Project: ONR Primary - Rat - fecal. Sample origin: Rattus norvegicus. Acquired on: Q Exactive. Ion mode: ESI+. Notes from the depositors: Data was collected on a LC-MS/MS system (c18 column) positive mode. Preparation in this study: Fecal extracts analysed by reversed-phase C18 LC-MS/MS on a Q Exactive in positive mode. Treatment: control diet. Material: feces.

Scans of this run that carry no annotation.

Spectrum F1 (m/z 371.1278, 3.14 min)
55.9856 6
86.0969 8
111.9162 6
133.0308 5
136.9638 6
148.0753 9
166.0865 100
167.0903 8
190.0846 6
206.1193 12
208.1342 36

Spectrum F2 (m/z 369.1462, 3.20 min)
84.0812 7
100.0760 10
173.9879 6
219.1221 8
219.7560 6
233.2699 7
239.0823 7
351.1758 9
369.1445 100

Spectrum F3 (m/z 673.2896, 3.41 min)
83.0860 4
133.0469 3
197.9600 3
271.1420 4
285.1597 4
322.9136 3
343.1663 39
344.1733 100
345.1743 5
346.7703 3

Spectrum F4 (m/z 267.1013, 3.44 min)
53.8983 4
55.0547 4
101.9518 6
107.0494 26
207.0805 9
208.1390 6
216.8850 6
221.0971 27
225.0914 25
239.1085 6
249.0908 45
267.0996 100

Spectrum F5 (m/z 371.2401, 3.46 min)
55.0548 3
81.0701 3
84.0811 4
91.9162 3
185.9521 4
271.1428 6
371.2414 100

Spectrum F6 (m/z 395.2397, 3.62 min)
98.0792 3
131.1430 3
377.2339 5
377.2813 5
395.2411 100

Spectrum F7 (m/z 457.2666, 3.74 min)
144.0471 12
145.1012 7
313.2121 6
402.1095 6
457.2673 100

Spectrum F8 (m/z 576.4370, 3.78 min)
100.0758 35
112.0758 8
321.2932 7
446.3262 13
471.3024 9
492.4037 9
540.6721 8
576.4371 100

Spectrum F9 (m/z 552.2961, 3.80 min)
62.9761 5
103.0731 6
126.9985 6
144.9928 10
302.2553 6
430.2930 45
552.2975 100

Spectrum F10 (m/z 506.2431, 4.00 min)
81.0704 3
84.0810 4
84.9601 3
87.0499 3
119.0857 4
136.0757 3
148.8925 3
159.1171 5
189.1613 3
255.2101 3
268.3244 4
276.2887 4
354.1259 3
383.1898 11
401.2002 15
418.4727 3
419.2087 15
419.4354 3
437.2229 7
465.2157 28
483.2274 100
484.2293 7
501.2380 5

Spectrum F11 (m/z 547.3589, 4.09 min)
422.9329 3
483.2289 11
547.3610 100

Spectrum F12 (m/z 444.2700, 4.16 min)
75.0266 25
92.0531 6
209.1327 7
335.2370 10
403.2457 100
404.2497 10

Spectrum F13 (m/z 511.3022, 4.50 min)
59.0460 4
95.0855 5
189.0523 6
221.2036 5
256.1338 5
302.1366 33
348.0287 6
369.2171 9
415.2211 38
474.1249 5
511.3026 100

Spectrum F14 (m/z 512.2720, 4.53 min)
154.0847 6
178.8177 5
189.0522 6
256.1322 8
302.1367 37
321.7966 4
369.2164 17
415.2234 34
512.2701 100

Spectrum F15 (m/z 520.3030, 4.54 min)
84.0811 7
91.8730 6
96.9397 5
99.0276 6
148.0610 11
249.3094 6
419.0363 7
453.2606 10
520.3080 100

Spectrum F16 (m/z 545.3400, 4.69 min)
60.0332 4
87.8886 4
150.1414 3
181.0664 4
193.0039 3
218.8575 4
258.1048 4
377.2297 5
504.3130 100
505.3197 15
527.3338 6
545.3480 76

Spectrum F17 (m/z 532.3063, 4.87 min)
142.8189 4
177.9103 4
209.1893 4
278.8037 4
445.2245 9
463.2397 42
471.3545 5
481.2499 18
509.2408 15
532.3036 100

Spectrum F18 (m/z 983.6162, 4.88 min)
87.9634 5
113.0472 5
324.0010 7
395.1468 7
451.7341 6
502.2973 100
503.3016 40
504.3108 56
600.5037 6
618.2781 8
773.3602 7

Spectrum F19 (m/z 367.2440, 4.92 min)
56.9512 5
171.1174 15
173.1336 37
349.2553 7
367.2463 100

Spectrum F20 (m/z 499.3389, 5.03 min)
73.9844 4
115.9661 4
132.9740 4
417.1125 4
445.7391 5
473.6589 5
477.5428 5
499.3424 100

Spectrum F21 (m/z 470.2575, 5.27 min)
77.0224 2
80.9481 6
429.2303 32
447.2422 100
448.2446 12

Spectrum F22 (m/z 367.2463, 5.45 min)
52.9570 4
59.9686 4
88.8998 5
152.9184 5
159.1174 17
194.0690 4
217.1141 5
275.9053 5
367.2460 100

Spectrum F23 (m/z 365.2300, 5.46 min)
227.8495 6
268.9040 7
347.2192 12
365.2314 100

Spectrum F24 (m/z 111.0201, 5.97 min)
56.9654 3
70.0652 3
77.9990 5
83.0606 2
87.0042 100
88.0043 22
89.0023 4
90.9482 4
96.0095 5
97.0095 16

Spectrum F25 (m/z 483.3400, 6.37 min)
58.0689 5
89.0446 5
104.1070 100
105.1103 8
176.0884 6
184.0728 14
441.2661 7

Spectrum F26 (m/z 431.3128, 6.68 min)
58.0849 2
59.9043 1
89.9335 2
90.9768 22
140.9213 2
156.8234 2
158.9641 14
226.9518 10
390.8765 2
431.3137 100

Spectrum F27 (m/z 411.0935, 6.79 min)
58.0563 4
69.9116 5
109.1013 6
149.0963 38
411.0942 100

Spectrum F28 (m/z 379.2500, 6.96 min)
72.9866 2
76.9468 2
126.9040 2
143.0979 2
321.2080 5
339.1866 3
339.2204 17
357.2319 8
379.2459 100

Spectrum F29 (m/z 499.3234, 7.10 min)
58.9490 1
90.9767 14
93.0203 2
158.9643 8
170.9205 2
181.0832 2
188.7714 2
197.2276 2
214.9581 2
226.9509 4
470.8489 2
499.3240 100

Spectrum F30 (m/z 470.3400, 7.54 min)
66.0216 5
68.8843 5
71.8877 5
238.8961 7
307.7257 7
321.2773 40
369.2771 8
470.3380 100

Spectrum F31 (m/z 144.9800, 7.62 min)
62.9295 18
103.9557 11
121.9663 100
144.9823 5

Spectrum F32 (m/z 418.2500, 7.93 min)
53.0726 6
64.9779 8
66.9863 7
78.9007 6
146.1468 8
216.7513 8
357.3089 8
403.2242 100
404.2246 9
418.2461 78

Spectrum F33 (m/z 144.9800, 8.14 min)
62.9296 19
103.9557 10
121.9663 100
144.9824 6

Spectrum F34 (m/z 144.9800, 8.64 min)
62.9295 21
103.9557 12
121.9662 100
144.9823 5

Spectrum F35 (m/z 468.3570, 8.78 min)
53.0088 5
171.1351 6
184.8886 10
191.1983 6
207.9498 9
305.2829 11
332.8176 7
468.3582 100

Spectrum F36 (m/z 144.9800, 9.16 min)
62.9295 18
103.9557 11
121.9663 100
144.9823 6

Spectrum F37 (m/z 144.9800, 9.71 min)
62.9295 17
103.9556 11
121.9663 100
144.9821 5

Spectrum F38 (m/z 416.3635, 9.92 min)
72.9222 5
84.9388 5
150.0680 24
151.0757 100
152.0804 8
177.0904 11
191.1073 27
268.0236 7
416.3645 60

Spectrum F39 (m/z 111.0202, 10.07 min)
69.0451 77
70.0655 100
88.0044 94
97.0096 94

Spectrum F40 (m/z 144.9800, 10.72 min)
62.9295 19
103.9557 11
121.9662 100
144.9823 6

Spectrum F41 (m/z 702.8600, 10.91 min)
59.0497 7
88.9395 5
90.9767 54
158.9644 64
172.9077 5
184.1188 4
194.9587 5
226.9521 100
232.7414 5
294.6883 5
362.9288 5
617.9825 6

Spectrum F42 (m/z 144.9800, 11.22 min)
62.9295 19
103.9557 12
121.9663 100
144.9824 6

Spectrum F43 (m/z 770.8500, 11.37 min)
81.0149 6
90.9766 46
158.9645 48
226.9515 100
362.9289 7
642.7856 7

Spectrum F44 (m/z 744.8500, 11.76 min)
64.9778 49
90.9767 7
158.9644 4
200.9524 100
226.9526 6
336.9270 26
404.9156 6

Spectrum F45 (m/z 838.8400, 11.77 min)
90.9767 39
158.9642 53
226.9518 100
294.9391 3
362.9268 21
430.9147 10

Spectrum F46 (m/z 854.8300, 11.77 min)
58.9559 4
64.9779 49
90.9766 11
119.9480 5
158.9639 8
174.9531 100
200.9525 61
226.9516 9
242.9406 32
310.9286 46
378.9176 48
446.9061 7
487.1371 5
557.3982 6

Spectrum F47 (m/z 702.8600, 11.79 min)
90.9768 53
158.9643 57
226.9518 100
294.9398 6
362.9269 12

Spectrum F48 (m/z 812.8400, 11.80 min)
64.9778 54
90.9768 9
158.9643 8
200.9523 100
226.9511 8
336.9277 26
404.9153 9

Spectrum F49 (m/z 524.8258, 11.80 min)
61.9205 3
64.9779 4
90.9763 3
184.8892 100
252.8763 60
268.0619 3
320.8644 44
518.9231 4
